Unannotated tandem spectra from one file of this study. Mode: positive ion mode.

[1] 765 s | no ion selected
60-100%: 185.9 207.9 208.3 210.9 211.1 211.3 225.4 230.8 231.3 255.3 263.1 270.3 274.4 281.9 294.0 343.4 386.7 399.3 399.5. 25-60%: 186.2 189.2 191.0.

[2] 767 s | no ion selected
60-100%: 188.0 194.0 204.1 208.2 213.0 228.2 229.6 232.0 255.2 272.0 285.0 293.1 297.5 327.2 335.0 346.2. 25-60%: 185.0 207.9 209.2 214.1 214.9 219.5.

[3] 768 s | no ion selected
60-100%: 208.5 213.2 220.4 225.1 230.3 255.2 257.3 274.9 277.2 280.3 292.4 299.4 356.2 423.4 425.5. 25-60%: 190.8 199.2 207.8 208.3 211.2 217.3 226.9.

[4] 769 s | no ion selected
60-100%: 188.2 213.1 256.2 360.4 370.7. 25-60%: 197.2 210.9 216.4 227.4 228.9 230.0 342.9 356.6. 5-25%: 195.3 201.8 203.4 203.9 208.0 211.8 216.6 225.2 225.5.

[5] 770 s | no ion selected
60-100%: 207.9 210.8 232.9 281.8 291.9 346.0. 25-60%: 191.4 208.2 214.0 229.2 275.2 308.4 330.5 376.2 378.2 416.6. 5-25%: 191.1 200.9 202.2 203.8 217.0 237.2.

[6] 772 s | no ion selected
60-100%: 211.2. 25-60%: 195.3 202.6 209.3 210.8 225.3 225.8 241.0 252.4 270.4. 5-25%: 189.3 199.3 202.3 216.9 217.1 231.1 232.1 250.7 259.2 263.0 269.0 273.8.

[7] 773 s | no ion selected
60-100%: 188.2 207.9 210.9 211.3 291.1. 25-60%: 189.6 190.3 191.3 208.5 230.0 234.1 262.1 272.9 286.3 344.4 360.0 370.7 395.6. 5-25%: 185.3 191.1 195.1 201.8.

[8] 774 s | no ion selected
60-100%: 189.8 206.4 297.0 307.2 322.9. 25-60%: 193.1 195.5 196.1 228.1 245.6 271.1 336.0 360.1 417.6. 5-25%: 201.1 208.5 219.0 219.3 225.1 255.4 258.2 278.2.

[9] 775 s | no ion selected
60-100%: 205.7 208.2 213.2 334.1 408.2. 25-60%: 189.6 194.2 202.2 205.4 208.5 210.1 212.0 214.1 225.2 228.4 260.3 264.9 270.0 295.4 339.3 358.6 366.4.

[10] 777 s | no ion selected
60-100%: 190.3 204.3 208.1 210.9 211.4 212.4 213.6 265.9 273.9 296.1 299.1 304.0 328.5 347.0 390.1. 25-60%: 185.2 186.0 200.2 208.5 209.4 213.0 213.4.

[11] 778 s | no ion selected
60-100%: 200.5 208.5 211.2 224.3 390.5 403.3. 25-60%: 194.8 207.6 229.2 241.3 246.3 277.3 279.9 281.1 298.1 314.0 330.6 360.0 399.0 419.1. 5-25%: 188.1 197.3.

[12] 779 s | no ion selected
60-100%: 208.2 213.5 219.0 228.1 230.8 273.2. 25-60%: 207.8 211.1 211.4 215.2 219.4 225.3 246.2 286.2 306.3 360.1 363.9 399.3. 5-25%: 185.8 186.4 186.8 226.9.

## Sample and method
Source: Homo sapiens
Instrument: ABI Sciex 5500 QTrap
Strain: BT-474
Dose: 5 uM
Time: 24 h
Material: breast cancer cells
Medium: RPMI-1640 with 10% dialyzed FBS
Method: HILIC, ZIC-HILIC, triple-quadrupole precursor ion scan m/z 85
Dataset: Relative concentrations of acylcarnitines in BT-474 cells treated with FASN inhibitors TVB-2640 and TVB-3166
Repository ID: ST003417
